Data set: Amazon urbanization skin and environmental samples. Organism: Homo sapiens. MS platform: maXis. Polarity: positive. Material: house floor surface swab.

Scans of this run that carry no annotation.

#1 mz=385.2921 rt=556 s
peak(83.890, 6)
peak(111.116, 5)
peak(133.972, 7)
peak(154.127, 6)
peak(162.138, 6)
peak(192.066, 6)
peak(199.153, 7)
peak(205.094, 5)
peak(217.082, 5)
peak(237.022, 4)
peak(243.043, 1)
peak(243.155, 6)
peak(257.060, 2)
peak(296.249, 5)
peak(338.337, 2)
peak(368.342, 7)
peak(383.174, 6)
peak(383.217, 5)
peak(383.314, 11)
peak(383.450, 6)
peak(385.293, 100)

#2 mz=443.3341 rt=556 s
peak(113.099, 10)
peak(155.110, 11)
peak(161.079, 7)
peak(163.147, 7)
peak(203.117, 11)
peak(204.175, 8)
peak(210.072, 13)
peak(212.096, 11)
peak(233.078, 9)
peak(247.080, 14)
peak(249.030, 8)
peak(249.090, 7)
peak(254.101, 9)
peak(268.164, 10)
peak(299.178, 9)
peak(348.268, 7)
peak(359.185, 12)
peak(369.285, 12)
peak(381.204, 10)
peak(406.418, 9)
peak(428.319, 8)
peak(440.391, 13)
peak(441.144, 8)
peak(441.185, 9)
peak(441.312, 17)
peak(441.350, 15)
peak(441.392, 17)
peak(443.333, 100)

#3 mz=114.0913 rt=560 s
peak(96.081, 10)
peak(114.092, 100)

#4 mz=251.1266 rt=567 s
peak(83.087, 19)
peak(114.063, 12)
peak(124.145, 2)
peak(152.070, 19)
peak(165.160, 12)
peak(169.120, 26)
peak(172.095, 35)
peak(184.891, 14)
peak(184.983, 16)
peak(205.983, 10)
peak(207.109, 26)
peak(208.126, 24)
peak(209.079, 19)
peak(232.017, 24)
peak(234.120, 16)
peak(235.171, 12)
peak(235.205, 17)
peak(251.124, 100)

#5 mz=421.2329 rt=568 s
peak(141.054, 26)
peak(146.986, 25)
peak(149.126, 17)
peak(157.160, 26)
peak(161.127, 19)
peak(171.984, 24)
peak(191.100, 25)
peak(203.049, 24)
peak(205.125, 16)
peak(221.060, 24)
peak(237.117, 24)
peak(240.093, 31)
peak(241.079, 21)
peak(254.098, 18)
peak(255.119, 20)
peak(265.145, 18)
peak(272.108, 23)
peak(321.132, 30)
peak(359.216, 40)
peak(375.215, 29)
peak(377.147, 21)
peak(377.205, 21)
peak(377.325, 17)
peak(402.265, 21)
peak(403.238, 21)
peak(405.317, 19)
peak(419.275, 56)
peak(421.232, 100)

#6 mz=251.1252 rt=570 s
peak(122.060, 21)
peak(139.093, 14)
peak(184.880, 13)
peak(190.092, 13)
peak(192.112, 12)
peak(194.074, 14)
peak(204.050, 2)
peak(205.079, 16)
peak(209.148, 9)
peak(215.060, 14)
peak(226.978, 2)
peak(232.117, 12)
peak(233.154, 16)
peak(236.089, 11)
peak(249.112, 16)
peak(251.127, 100)

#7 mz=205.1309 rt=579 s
peak(78.995, 6)
peak(87.046, 13)
peak(90.977, 7)
peak(101.060, 33)
peak(107.063, 13)
peak(110.083, 8)
peak(130.089, 7)
peak(144.105, 12)
peak(163.900, 10)
peak(163.969, 11)
peak(165.101, 10)
peak(165.121, 11)
peak(166.093, 8)
peak(178.120, 21)
peak(181.977, 8)
peak(186.120, 7)
peak(187.106, 9)
peak(188.119, 10)
peak(195.083, 3)
peak(205.132, 100)

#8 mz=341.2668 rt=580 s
peak(80.945, 15)
peak(107.069, 16)
peak(128.121, 14)
peak(134.108, 14)
peak(151.081, 17)
peak(161.021, 19)
peak(185.112, 9)
peak(194.082, 18)
peak(199.147, 10)
peak(205.088, 11)
peak(205.142, 16)
peak(213.105, 10)
peak(222.078, 13)
peak(227.059, 10)
peak(227.167, 18)
peak(229.200, 12)
peak(247.227, 12)
peak(263.164, 12)
peak(273.148, 9)
peak(291.199, 12)
peak(294.192, 12)
peak(297.341, 14)
peak(302.156, 17)
peak(307.195, 12)
peak(339.109, 12)
peak(339.147, 14)
peak(339.175, 12)
peak(341.267, 100)

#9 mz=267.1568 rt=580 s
peak(86.101, 2)
peak(97.107, 4)
peak(101.059, 10)
peak(131.086, 3)
peak(147.059, 3)
peak(158.086, 3)
peak(165.170, 3)
peak(171.843, 1)
peak(172.098, 9)
peak(172.148, 1)
peak(173.096, 2)
peak(183.956, 2)
peak(186.114, 16)
peak(187.116, 3)
peak(189.129, 3)
peak(192.057, 4)
peak(194.096, 3)
peak(208.097, 3)
peak(209.096, 2)
peak(219.070, 3)
peak(222.129, 2)
peak(225.075, 1)
peak(249.148, 7)
peak(251.134, 2)
peak(256.948, 2)
peak(264.000, 1)
peak(267.157, 100)

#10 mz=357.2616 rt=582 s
peak(97.097, 2)
peak(114.922, 2)
peak(141.054, 2)
peak(153.084, 2)
peak(156.983, 2)
peak(159.117, 1)
peak(191.026, 1)
peak(197.121, 1)
peak(217.085, 2)
peak(223.096, 2)
peak(241.073, 2)
peak(242.991, 1)
peak(274.148, 2)
peak(275.044, 2)
peak(289.145, 3)
peak(299.188, 2)
peak(299.264, 2)
peak(317.170, 1)
peak(322.203, 2)
peak(323.750, 2)
peak(335.994, 2)
peak(340.352, 2)
peak(355.139, 3)
peak(355.180, 3)
peak(355.214, 2)
peak(355.242, 2)
peak(355.281, 20)
peak(357.262, 100)

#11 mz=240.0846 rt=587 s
peak(87.042, 7)
peak(107.061, 16)
peak(141.981, 17)
peak(151.150, 18)
peak(158.082, 20)
peak(172.097, 100)
peak(173.104, 29)
peak(179.103, 10)
peak(181.062, 27)
peak(181.198, 22)
peak(185.094, 14)
peak(186.126, 8)
peak(193.087, 22)
peak(221.164, 27)
peak(222.162, 17)
peak(223.090, 22)
peak(225.096, 13)
peak(240.085, 33)

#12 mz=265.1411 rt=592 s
peak(83.011, 22)
peak(131.084, 17)
peak(137.064, 12)
peak(150.071, 11)
peak(156.100, 12)
peak(161.104, 10)
peak(170.024, 2)
peak(178.133, 14)
peak(192.110, 7)
peak(204.115, 12)
peak(205.125, 11)
peak(206.143, 19)
peak(207.120, 9)
peak(209.119, 13)
peak(221.110, 9)
peak(223.146, 12)
peak(235.223, 5)
peak(238.134, 12)
peak(247.133, 10)
peak(249.144, 22)
peak(252.124, 8)
peak(262.942, 8)
peak(265.142, 100)

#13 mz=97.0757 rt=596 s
peak(97.076, 100)
peak(97.109, 13)

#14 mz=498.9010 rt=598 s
peak(90.979, 29)
peak(96.923, 40)
peak(123.115, 27)
peak(125.021, 36)
peak(158.966, 100)
peak(186.112, 39)
peak(194.086, 43)
peak(226.953, 29)
peak(240.139, 29)
peak(243.152, 40)
peak(249.140, 35)
peak(254.148, 29)
peak(267.157, 88)
peak(269.207, 33)
peak(270.307, 32)
peak(281.798, 28)
peak(282.142, 35)
peak(290.192, 32)
peak(319.152, 33)
peak(356.286, 30)
peak(362.923, 49)
peak(371.247, 28)
peak(452.363, 32)
peak(458.281, 32)
peak(461.811, 29)
peak(484.062, 27)
peak(493.816, 29)
peak(497.251, 32)

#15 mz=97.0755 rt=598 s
peak(89.008, 100)
peak(97.076, 66)

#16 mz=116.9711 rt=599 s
peak(74.941, 9)
peak(90.945, 10)
peak(92.947, 11)
peak(93.960, 10)
peak(95.948, 8)
peak(97.955, 13)
peak(98.959, 8)
peak(99.920, 9)
peak(104.016, 9)
peak(105.024, 8)
peak(106.021, 11)
peak(113.967, 8)
peak(114.955, 9)
peak(116.972, 100)

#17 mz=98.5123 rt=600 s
peak(77.997, 20)
peak(79.000, 6)
peak(79.015, 2)
peak(82.997, 8)
peak(86.005, 5)
peak(87.004, 100)
peak(87.098, 2)
peak(87.869, 2)
peak(88.004, 9)
peak(88.023, 3)
peak(89.009, 5)
peak(90.007, 3)
peak(90.943, 3)
peak(93.004, 3)
peak(95.012, 5)
peak(95.986, 2)
peak(96.009, 23)
peak(97.010, 16)

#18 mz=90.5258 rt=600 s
peak(74.943, 11)
peak(77.999, 34)
peak(78.998, 15)
peak(79.017, 67)
peak(80.993, 13)
peak(81.998, 15)
peak(82.022, 9)
peak(87.004, 73)
peak(88.004, 35)
peak(88.022, 100)
peak(89.004, 16)
peak(89.023, 12)

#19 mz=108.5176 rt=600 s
peak(77.000, 11)
peak(77.999, 34)
peak(81.939, 9)
peak(82.996, 13)
peak(85.010, 10)
peak(86.007, 39)
peak(87.004, 100)
peak(89.941, 6)
peak(90.947, 10)
peak(91.007, 10)
peak(96.008, 36)
peak(98.014, 70)
peak(99.012, 11)
peak(99.948, 18)
peak(105.014, 9)
peak(107.018, 9)

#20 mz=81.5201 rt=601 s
peak(79.017, 100)
peak(79.083, 4)
peak(79.518, 12)
peak(81.516, 12)

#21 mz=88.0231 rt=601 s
peak(74.938, 35)
peak(74.979, 15)
peak(77.002, 22)
peak(77.996, 61)
peak(81.937, 30)
peak(86.008, 100)
